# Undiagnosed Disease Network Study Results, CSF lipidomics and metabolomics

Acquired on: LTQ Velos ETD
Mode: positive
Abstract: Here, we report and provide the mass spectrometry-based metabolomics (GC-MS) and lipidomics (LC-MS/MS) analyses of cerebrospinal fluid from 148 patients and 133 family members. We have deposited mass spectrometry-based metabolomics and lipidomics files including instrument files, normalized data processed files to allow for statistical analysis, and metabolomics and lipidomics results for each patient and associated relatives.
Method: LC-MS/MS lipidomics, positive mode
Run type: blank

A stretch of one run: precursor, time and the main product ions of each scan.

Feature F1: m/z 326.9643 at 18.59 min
m/z,Int. %
310.173,6.4
309.377,100.0
308.345,24.8
295.262,20.1
292.077,12.8
290.178,15.2
285.045,18.0
282.187,15.4
281.248,14.1
271.281,8.4
267.169,36.1
251.073,38.0
249.208,21.6
239.194,18.4
237.153,33.9
221.239,21.7
217.258,10.3
215.000,24.6
211.259,29.4
209.086,5.6
207.082,9.8
204.151,7.2
197.196,16.1
193.212,17.1
190.958,9.8
183.002,15.6
182.191,19.0
174.887,5.8
168.032,22.8
139.019,12.0
132.987,28.7
129.114,7.5
123.024,13.6
121.057,7.0
113.115,19.7
83.036,11.8

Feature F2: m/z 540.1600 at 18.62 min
m/z,Int. %
507.107,4.9
449.124,3.7
419.032,77.1
418.035,22.5
417.036,25.9
415.015,5.2
363.025,8.6
361.022,8.8
348.972,11.1
347.976,4.4
346.972,12.2
345.013,10.5
343.014,12.3
330.962,3.9
329.962,8.5
328.964,10.3
303.056,23.7
302.059,21.0
301.058,73.8
300.061,13.8
299.060,19.8
289.117,3.9
285.046,36.5
284.048,31.9
283.048,100.0
282.051,30.1
281.050,23.4
225.060,6.0
223.081,13.4
221.084,7.8
167.055,4.9
151.041,35.4
150.043,11.8
149.062,15.4
149.045,49.3
147.065,16.9

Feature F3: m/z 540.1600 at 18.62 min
m/z,Int. %
523.048,100.0
521.887,4.5
507.015,39.9
505.850,2.5
301.012,2.5
284.977,4.6
284.040,4.7
283.001,11.3
282.124,2.9
281.072,2.4

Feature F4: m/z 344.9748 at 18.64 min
m/z,Int. %
336.705,22.1
328.300,23.0
327.319,53.1
322.249,5.6
318.029,7.7
314.892,8.2
311.331,5.9
304.132,3.0
303.158,13.7
299.028,10.0
295.141,4.7
286.855,17.2
285.288,7.0
282.258,10.3
281.166,5.3
271.238,15.6
263.027,100.0
255.223,3.0
244.283,5.9
217.272,7.9
212.208,3.9
211.096,5.2
207.110,3.3
203.056,2.9
197.219,15.8
193.099,5.3
186.171,6.2
178.107,8.5
153.199,3.1
151.087,10.3
139.119,2.9
137.055,20.1
122.984,18.0
109.134,3.8
97.123,2.7
81.113,3.6

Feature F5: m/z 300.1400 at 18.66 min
m/z,Int. %
282.242,100.0
259.326,3.1
258.199,10.9
240.121,39.9
226.213,28.7
215.034,3.7
197.207,4.1
188.179,9.9
186.185,6.5
174.072,15.2
168.071,10.4
160.061,17.1
156.100,5.6
152.129,10.5
149.135,10.7
138.967,3.5
137.032,14.3
124.078,6.1
114.100,9.9
111.027,4.7
101.104,5.4
98.080,2.4

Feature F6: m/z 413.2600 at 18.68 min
m/z,Int. %
396.283,5.8
395.294,14.8
394.339,3.9
367.337,2.2
353.138,4.9
339.088,2.5
328.836,4.3
325.113,2.7
313.068,2.4
302.140,7.9
301.097,100.0
283.167,2.8
269.120,3.4
255.250,2.7
222.991,3.9
208.876,3.0
188.958,4.7
170.923,6.6

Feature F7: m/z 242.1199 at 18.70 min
m/z,Int. %
227.051,2.3
225.122,69.8
224.239,100.0
222.750,6.2
213.959,13.4
209.080,2.6
206.202,20.8
201.038,2.6
200.119,37.7
197.953,3.4
197.132,19.0
196.205,20.2
187.083,4.5
185.141,3.6
183.820,4.7
183.079,2.6
182.059,39.4
169.036,2.2
164.090,21.8
156.158,10.8
154.128,29.1
151.833,4.6
143.094,8.2
137.125,3.9
128.073,2.6
125.003,6.9
115.066,4.6
112.137,9.2
110.971,3.2
99.130,9.5
97.943,11.7
89.100,3.2

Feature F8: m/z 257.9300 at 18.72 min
m/z,Int. %
241.087,69.7
240.233,100.0
239.268,14.2
225.172,3.5
223.016,6.9
222.221,2.2
221.024,2.6
216.882,9.6
216.139,21.8
215.068,16.1
213.006,6.6
212.237,4.9
209.917,6.4
199.040,9.1
198.231,27.1
194.079,3.4
169.195,2.8
168.146,4.4
158.104,2.9
155.165,2.2
153.105,9.3
140.009,6.7
138.122,4.9
137.027,5.5
134.982,2.5
128.004,5.0
106.096,10.2
100.992,3.4
95.121,2.5
84.998,6.4
71.089,2.7
66.950,2.3

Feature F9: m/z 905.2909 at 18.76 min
m/z,Int. %
888.534,47.5
887.510,100.0
886.810,19.9
873.954,4.7
870.372,6.1
868.700,5.3
845.565,8.5
844.716,10.9
842.184,4.8
831.590,3.6
828.523,4.1
821.547,4.8
820.797,4.4
820.113,16.5
819.239,5.4
816.902,14.5
791.971,4.7
785.880,3.7
769.077,4.4
715.485,5.2
682.879,7.3
663.437,3.5
660.725,4.6
635.169,8.2
615.234,3.6
547.002,4.6
537.334,3.9
521.678,4.4
485.276,5.5
459.159,5.5
457.419,5.3
415.045,13.5
386.342,6.0
385.104,4.6
371.212,5.2
299.039,4.6

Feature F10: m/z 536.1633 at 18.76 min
m/z,Int. %
415.036,44.8
359.029,10.0
355.070,3.1
344.976,17.9
341.017,15.4
326.965,16.3
299.061,62.2
281.051,100.0
239.095,3.9
225.042,4.4
223.064,10.8
221.084,15.3
167.055,5.2
149.045,51.4
147.065,18.9

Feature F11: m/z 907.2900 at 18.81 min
m/z,Int. %
889.646,100.0
880.582,22.5
877.685,14.4
871.989,21.0
846.812,23.5
843.647,13.8
833.648,19.4
822.294,42.2
821.339,24.9
818.795,30.4
815.105,14.1
800.777,17.0
795.310,23.7
777.529,23.6
775.507,13.6
772.045,65.2
770.249,24.4
761.442,15.4
691.700,20.7
684.882,22.0
679.291,13.8
673.515,17.0
666.311,35.1
643.462,14.8
574.490,20.7
503.147,19.2
493.893,16.2
441.223,16.3
430.014,32.4
429.036,26.7
421.329,21.4
401.258,13.5
366.090,15.0
355.039,13.2
337.768,13.6
281.142,13.6

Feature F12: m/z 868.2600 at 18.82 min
m/z,Int. %
859.437,4.9
851.882,5.1
850.724,14.0
849.728,7.1
833.242,27.6
832.364,5.8
823.602,6.7
819.074,100.0
817.770,12.9
783.851,5.4
783.221,10.8
601.672,4.4
581.313,6.7
580.172,4.9
579.013,14.6
507.134,13.8
505.247,11.6
504.151,6.1
449.159,7.6
448.176,4.6
447.225,7.6
446.183,6.6
433.102,4.6
431.939,6.8
431.195,11.1
430.334,4.3
375.196,5.2
373.165,9.3
371.189,6.7
359.132,14.5
358.062,18.3
357.137,40.3
356.053,24.8
355.085,28.4
341.996,4.6
283.077,7.7

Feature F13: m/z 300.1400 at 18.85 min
m/z,Int. %
283.170,100.0
282.117,52.6
265.226,18.7
264.243,14.3
257.847,3.7
256.163,12.7
254.299,14.4
244.958,20.1
242.937,5.6
242.195,6.2
240.967,23.4
240.181,59.8
237.746,3.0
237.050,2.9
223.111,7.1
214.757,5.1
212.115,5.5
209.002,10.8
185.000,7.4
165.071,3.6
140.104,21.0
130.068,4.2
127.942,7.5
116.065,3.7
109.136,3.9
92.994,9.3

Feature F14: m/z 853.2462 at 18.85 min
m/z,Int. %
835.473,73.5
638.892,23.0
361.283,23.0
356.069,100.0
355.070,89.2
341.016,37.4
328.293,25.1
299.062,54.3
285.010,57.8
282.015,23.0
281.282,28.1
281.050,56.2
270.795,26.3
266.997,28.2
237.031,24.4
223.061,33.9
183.831,23.4
142.964,24.6
110.045,25.3

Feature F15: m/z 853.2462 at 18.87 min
m/z,Int. %
835.372,67.3
817.406,10.7
815.905,8.2
795.751,10.8
793.163,33.4
791.659,11.5
768.492,16.9
767.861,8.3
733.408,8.3
717.062,14.9
554.818,9.1
551.841,8.8
520.067,25.4
519.202,14.9
504.142,14.0
503.103,23.1
446.068,99.5
445.054,100.0
430.072,39.3
429.048,45.7
372.078,61.9
371.116,89.7
370.237,10.2
359.228,9.7
356.054,32.5
354.989,63.2
342.103,21.0
341.023,46.9
299.978,9.6
298.979,10.6
297.116,16.0
284.762,13.6
282.089,15.4
281.028,43.6
267.073,19.7
225.099,18.3

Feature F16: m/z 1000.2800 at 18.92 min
m/z,Int. %
965.271,100.0
964.627,75.7
963.521,9.9
949.422,4.5
948.746,7.5
939.865,5.1
891.284,8.3
762.153,5.1
726.839,7.6
595.106,7.4
521.250,9.9
505.085,60.7
504.222,41.1
503.115,54.3
447.184,20.8
446.156,12.5
445.126,7.4
431.054,50.5
430.182,41.5
429.115,35.4
373.188,17.8
372.297,10.1
371.210,30.2
357.163,24.2
355.998,32.4
355.150,59.4
342.127,8.3
341.112,18.2
325.221,9.1
300.054,6.5
299.321,5.1
283.186,12.0
281.091,37.7
265.061,5.6
249.096,4.3
243.137,4.6

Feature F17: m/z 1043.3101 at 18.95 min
m/z,Int. %
1025.621,100.0
1024.885,26.4
1017.732,78.8
1011.329,5.8
980.821,16.0
907.878,35.8
885.704,28.5
731.330,13.2
727.865,17.6
725.449,17.0
693.629,22.7
589.621,15.9
523.117,32.7
513.353,17.0
391.366,33.4
371.008,16.5

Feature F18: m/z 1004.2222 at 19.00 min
m/z,Int. %
969.207,100.0
968.490,46.3
919.180,41.5

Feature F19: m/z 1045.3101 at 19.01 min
m/z,Int. %
1031.278,7.1
1028.837,12.0
1027.839,11.2
1026.772,18.2
1013.792,8.8
1010.178,34.3
1009.454,9.8
1000.015,4.1
994.127,100.0
993.463,4.7
985.684,24.3
982.014,27.2
960.863,6.7
960.126,37.8
915.391,9.4
909.692,3.8
904.776,4.3
901.982,3.8
856.013,4.4
842.610,4.8
814.792,12.4
813.766,7.7
803.847,4.6
802.745,4.1
771.597,6.2
743.616,4.9
724.779,6.2
697.444,9.0
661.419,7.9
637.259,5.0
545.177,4.4
469.329,4.6
393.416,6.8
337.329,4.3
323.098,4.6
221.246,5.1

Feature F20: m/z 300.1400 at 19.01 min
m/z,Int. %
283.777,3.6
283.144,100.0
282.259,39.2
281.142,8.3
268.168,12.3
266.324,14.1
264.228,5.8
239.973,2.2
236.182,2.0
226.133,4.5
225.162,7.5
212.260,2.2
199.175,2.6
168.103,21.1
136.018,2.7
68.091,4.8

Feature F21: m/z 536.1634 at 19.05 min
m/z,Int. %
503.105,2.9
415.036,49.5
359.028,10.3
355.069,2.8
344.976,14.5
341.017,15.6
326.965,13.0
299.061,62.3
281.050,100.0
239.095,3.7
225.042,3.7
223.063,9.7
221.084,13.0
167.055,4.4
149.045,43.3
147.065,15.7

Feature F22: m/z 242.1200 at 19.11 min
m/z,Int. %
225.131,42.1
224.113,100.0
214.111,9.3
212.003,2.7
207.046,3.1
200.066,32.4
196.984,7.8
196.026,9.3
183.947,8.8
183.056,25.3
182.109,70.7
181.162,4.6
169.028,16.5
168.091,12.7
165.017,11.3
164.109,6.8
163.046,3.1
156.064,9.5
153.078,9.8
149.148,10.0
142.006,10.2
130.138,9.0
127.083,2.6
126.052,4.6
123.127,2.3
114.096,3.8
98.027,8.8
97.031,2.3
96.022,7.3
81.008,2.5
71.027,2.1

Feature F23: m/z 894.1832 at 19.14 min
m/z,Int. %
823.178,3.7
799.784,3.6
668.955,100.0
608.993,8.2
594.936,53.7
534.969,43.6
475.002,8.0
460.953,30.8
432.055,4.0
400.981,14.5
359.029,4.7
346.010,3.7
344.976,5.9
341.017,7.9
316.673,3.5
299.061,14.1
285.010,6.7
281.051,18.6
280.235,3.7
239.096,5.4
225.043,9.4
221.084,34.6
167.055,10.7
149.045,70.6
147.065,24.8
137.173,3.7
99.098,3.9

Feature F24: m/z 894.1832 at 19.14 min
m/z,Int. %
877.053,43.9
876.182,7.1
860.938,16.4
859.083,100.0
858.466,19.6
844.949,39.0
770.994,3.4
756.946,14.4
682.964,2.7
622.969,2.3

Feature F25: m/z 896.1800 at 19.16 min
m/z,Int. %
878.903,46.8
863.007,12.5
862.154,4.0
860.967,100.0
859.636,3.9
846.983,33.1
846.086,4.0
773.036,3.4
758.935,8.2
758.015,2.3
684.950,3.3

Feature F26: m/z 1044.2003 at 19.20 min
m/z,Int. %
1027.851,19.9
1026.729,11.7
1014.638,2.6
1012.221,3.4
1011.022,5.1
1010.097,76.4
1008.823,17.8
1005.978,4.0
1001.712,6.2
995.478,5.0
994.152,100.0
992.767,3.5
985.884,8.9
984.623,8.1
980.064,2.5
961.016,2.8
960.352,10.6
959.357,10.9
956.729,5.0
944.662,6.0
929.870,3.6
928.829,3.4
922.020,3.1
920.197,3.4
906.153,14.6
887.722,2.7
858.874,2.7
832.328,2.4
823.701,3.8
801.607,2.6
799.577,2.5
790.150,3.0
785.812,2.9
579.009,3.0
461.229,2.5
256.049,2.5

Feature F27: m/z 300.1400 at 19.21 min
m/z,Int. %
283.261,99.4
282.284,100.0
278.296,10.9
264.060,50.4
258.218,6.6
256.148,24.6
255.040,8.7
236.215,48.6
224.954,21.4
215.775,9.3
212.165,94.2
209.965,5.5
205.126,31.6
178.912,19.1
168.066,34.7
165.100,28.4
162.091,21.6
156.198,9.4
153.095,50.7
124.140,8.1
97.979,4.3
93.038,13.7

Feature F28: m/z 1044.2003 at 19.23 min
m/z,Int. %
1036.350,6.3
1035.562,11.0
1032.903,12.8
1026.801,65.3
1025.819,56.7
1013.212,10.5
1009.205,79.6
1008.520,27.1
1007.722,8.7
1001.725,8.7
1000.187,7.4
993.192,100.0
986.229,9.1
984.792,8.3
984.000,14.1
983.358,12.6
982.508,7.2
980.654,6.1
976.370,8.3
969.730,7.6
960.311,13.0
959.234,16.0
956.887,15.1
956.076,13.7
908.101,14.5
905.052,26.0
888.491,10.0
882.510,11.4
872.621,8.9
861.843,10.7
842.678,6.1
841.952,8.7
800.983,6.9
757.110,8.3
744.863,7.6
710.997,6.6

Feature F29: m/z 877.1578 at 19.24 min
m/z,Int. %
788.886,100.0
755.928,24.5
734.428,25.3
695.428,24.3
589.653,22.2
568.699,21.9
457.873,23.0
369.346,23.5
364.018,20.0
281.341,17.0
262.327,25.4
246.194,19.4
234.917,24.5
177.111,23.7
133.086,25.4
110.007,21.8

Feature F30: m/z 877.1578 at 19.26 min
m/z,Int. %
860.604,36.4
859.736,100.0
858.832,77.1
844.984,58.2
841.597,13.3
840.463,11.1
833.710,6.5
819.319,14.8
817.728,22.6
817.009,15.2
814.717,11.1
802.995,9.3
792.901,12.4
791.942,20.4
789.887,15.6
788.860,18.5
787.052,51.1
772.181,8.9
771.036,98.2
757.041,30.8
756.112,16.0
747.384,9.9
741.212,11.0
735.374,7.2
707.307,15.4
682.977,17.0
623.272,6.2
621.937,14.8
577.486,9.1
544.111,6.2
534.840,8.3
533.339,6.1
502.665,6.1
475.162,6.5
443.223,6.6
221.126,12.1
